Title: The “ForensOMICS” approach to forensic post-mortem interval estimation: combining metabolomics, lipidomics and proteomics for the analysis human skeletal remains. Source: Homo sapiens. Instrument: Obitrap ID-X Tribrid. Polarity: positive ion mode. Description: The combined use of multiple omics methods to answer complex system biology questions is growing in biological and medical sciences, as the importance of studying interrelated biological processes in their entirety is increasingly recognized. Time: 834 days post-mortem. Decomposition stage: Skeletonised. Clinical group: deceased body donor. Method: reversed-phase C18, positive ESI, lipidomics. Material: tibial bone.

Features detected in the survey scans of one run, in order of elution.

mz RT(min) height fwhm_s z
827.7003 9.16 9.6e5 6 1
617.5118 9.16 3.4e5 6 -
860.7185 9.17 7.0e5 5 1
800.5607 9.17 4.5e5 6 -
754.6560 9.17 4.0e5 6 -
786.7180 9.17 3.1e5 5 1
782.6505 9.18 9.7e5 4 1
643.5274 9.18 7.7e5 5 1
808.6657 9.18 7.5e5 7 -
698.2554 9.18 5.1e5 4 1
665.7968 9.18 3.2e5 8 -
782.6865 9.18 2.6e5 5 -
603.5350 9.18 2.4e5 5 -
905.7642 9.18 2.3e5 4 -
783.6905 9.18 2.2e5 4 -
666.6036 9.19 3.4e5 4 -
808.7031 9.20 2.9e5 6 1
816.7031 9.21 8.7e5 6 1
664.6239 9.21 2.8e5 6 1
698.6086 9.22 7.0e5 6 1
616.5303 9.22 5.3e5 5 1
836.6970 9.22 3.9e5 6 1
809.6688 9.22 3.0e5 7 -
822.6812 9.22 2.7e5 8 -
378.3241 9.23 3.5e5 5 -
846.7029 9.23 3.0e5 5 -
487.3614 9.23 2.4e5 7 -
960.7349 9.24 3.2e5 4 1
993.7519 9.25 5.0e5 9 1
744.6504 9.25 4.5e5 4 1
676.5666 9.25 3.2e5 5 1
848.6980 9.25 2.8e5 5 1
806.6478 9.25 2.7e5 5 1
958.8058 9.25 2.5e5 10 -
767.6587 9.25 2.4e5 10 -
952.8153 9.26 4.3e5 7 1
929.7428 9.26 3.1e5 6 -
761.5464 9.26 2.2e5 14 -
990.7641 9.27 5.7e5 4 1
925.7891 9.27 4.1e5 7 1
955.7579 9.27 3.6e5 7 1
682.6349 9.28 2.7e5 8 1
948.7839 9.28 2.3e5 14 -
569.0694 9.29 2.5e5 5 -
639.6399 9.29 3.9e5 5 1
978.8327 9.29 3.5e5 9 -
833.7069 9.30 2.6e5 16 -
950.8015 9.31 5.3e5 14 1
691.6711 9.32 1.1e6 5 1
558.4175 9.32 4.7e5 7 -
678.6005 9.32 3.3e5 5 1
423.3882 9.32 2.8e5 34 -
690.6510 9.32 2.3e5 5 -
752.6403 9.33 4.3e5 11 -
823.6667 9.33 3.3e5 5 1
726.6972 9.33 2.6e5 5 -
575.5228 9.34 2.7e5 6 -
529.4619 9.36 5.2e5 5 1
780.6708 9.37 7.4e5 12 1
574.5196 9.37 6.0e5 5 -
665.6559 9.37 4.0e5 4 1
651.4560 9.37 3.1e5 8 -
753.6434 9.37 2.6e5 10 -
960.8211 9.37 2.6e5 15 -
740.6764 9.37 2.6e5 3 -
612.5047 9.37 2.4e5 24 -
806.6866 9.38 9.2e5 8 1
778.6554 9.38 5.9e5 6 1
685.6102 9.39 2.9e5 3 -
510.0337 9.39 2.8e5 6 -
740.6403 9.40 6.7e5 9 -
708.6871 9.40 3.6e5 6 1
831.6952 9.40 3.2e5 4 -
553.5919 9.41 9.5e5 5 1
700.6800 9.41 6.3e5 4 1
705.6364 9.41 5.4e5 5 1
728.7128 9.42 1.0e6 6 1
624.5925 9.43 1.1e6 5 1
714.6607 9.43 6.1e5 5 1
609.5568 9.43 5.8e5 5 -
638.6084 9.43 4.9e5 5 1
683.6548 9.43 4.5e5 5 -
1147.0573 9.43 4.0e5 4 1
517.5708 9.43 3.8e5 6 -
653.6195 9.43 3.4e5 4 -
547.5090 9.44 3.7e5 6 -
745.7027 9.45 6.2e5 4 1
1125.8276 9.45 4.5e5 7 -
858.6019 9.45 4.4e5 16 -
758.2218 9.45 2.3e5 8 -
772.6146 9.46 9.9e5 11 -
1036.7713 9.46 9.5e5 3 1
866.0981 9.46 5.5e5 2 -
880.6145 9.46 5.2e5 2 -
1008.7400 9.46 5.0e5 3 -
719.6164 9.46 4.2e5 5 1
761.5473 9.46 4.0e5 3 -
741.6429 9.46 3.5e5 9 -
668.9837 9.46 3.4e5 4 -
745.5919 9.46 3.2e5 11 -
572.4632 9.46 3.0e5 3 -
699.6112 9.46 2.9e5 3 -
511.4402 9.46 2.8e5 8 -
534.5037 9.46 2.7e5 8 -
852.7277 9.46 2.5e5 9 -
542.4261 9.46 2.4e5 6 -
801.0621 9.46 2.4e5 19 -
809.7053 9.46 2.3e5 22 -
549.5076 9.46 2.3e5 8 -
530.4652 9.46 2.3e5 2 -
789.6135 9.46 2.3e5 36 -
554.0597 9.47 3.7e5 7 -
1057.9149 9.47 2.3e5 3 -
860.2709 9.48 3.2e5 5 -
861.2713 9.49 2.8e5 3 -
684.6504 9.51 9.3e5 4 1
854.7434 9.51 5.7e5 8 1
857.6840 9.51 2.8e5 5 -
608.5977 9.51 2.7e5 6 -
657.6013 9.52 4.5e5 7 -
596.5403 9.52 3.8e5 4 1
597.7515 9.52 3.6e5 19 -
688.6210 9.52 3.0e5 5 1
678.6396 9.52 2.8e5 5 -
666.4672 9.52 2.2e5 13 -
666.6399 9.53 8.6e5 6 1
641.5982 9.53 2.7e5 5 -
797.6264 9.54 9.3e5 9 1
596.5978 9.54 8.3e5 6 1
880.7582 9.54 5.0e5 11 1
876.7287 9.54 4.1e5 9 1
878.7428 9.54 4.1e5 10 1
658.6103 9.54 4.0e5 5 -
834.7168 9.54 3.9e5 8 1
996.7314 9.54 3.5e5 4 1
686.6457 9.54 3.0e5 5 -
863.7509 9.54 2.4e5 10 -
740.6173 9.54 2.4e5 4 -
798.6816 9.55 8.1e5 5 1
756.6711 9.55 4.1e5 5 1
904.7584 9.56 8.5e5 12 1
903.7468 9.56 2.6e5 13 -
594.6016 9.56 2.3e5 5 -
615.5325 9.57 4.3e5 4 1
510.0336 9.57 2.4e5 11 3
865.7850 9.58 1.1e6 4 1
841.7151 9.58 1.0e6 5 1
930.7747 9.58 9.5e5 14 -
906.7730 9.58 7.7e5 9 1
888.7672 9.58 7.1e5 5 1
616.6031 9.58 7.0e5 5 1
902.7437 9.58 6.4e5 10 -
593.5982 9.58 5.9e5 5 -
638.6564 9.58 5.7e5 5 1
862.7479 9.58 4.4e5 9 -
803.6994 9.58 3.4e5 5 -
422.3487 9.58 3.4e5 16 -
992.8476 9.58 3.0e5 12 -
627.1022 9.58 2.5e5 4 -
622.5560 9.58 2.5e5 9 -
662.6060 9.58 2.3e5 4 -
514.3762 9.58 2.3e5 13 -
694.5773 9.58 2.2e5 2 -
932.7897 9.59 9.0e5 19 1
887.7659 9.59 5.3e5 5 -
589.5164 9.59 3.9e5 3 -
664.6236 9.59 2.4e5 5 -
909.7141 9.59 2.3e5 13 1
846.7153 9.60 3.2e5 15 1
670.6350 9.63 1.1e6 5 1
590.5874 9.63 6.0e5 5 1
682.6345 9.63 5.6e5 5 1
931.7779 9.63 5.3e5 13 -
784.6662 9.63 4.6e5 6 1
630.5799 9.63 4.1e5 6 1
737.5985 9.63 3.6e5 5 1
636.5923 9.63 3.3e5 6 -
880.7964 9.66 2.6e5 5 -
956.7910 9.67 3.6e5 13 1
908.8283 9.67 3.3e5 6 1
958.8052 9.68 4.0e5 17 1
825.7004 9.68 3.3e5 8 -
596.5977 9.68 2.9e5 5 1
780.6710 9.68 2.4e5 15 -
656.5956 9.69 4.8e5 5 -
772.2739 9.69 4.5e5 3 1
806.6868 9.69 4.3e5 6 1
828.7449 9.69 3.6e5 4 1
617.6061 9.69 3.0e5 3 -
802.7794 9.69 2.9e5 5 -
828.6915 9.69 2.7e5 3 -
535.5066 9.69 2.7e5 5 -
928.7600 9.69 2.7e5 13 1
782.6857 9.69 2.4e5 13 -
565.5192 9.70 1.0e6 5 1
710.7023 9.70 4.8e5 5 1
808.7017 9.70 2.9e5 7 -
936.8180 9.70 2.9e5 18 -
832.7022 9.70 2.9e5 8 1
587.5010 9.70 2.3e5 4 -
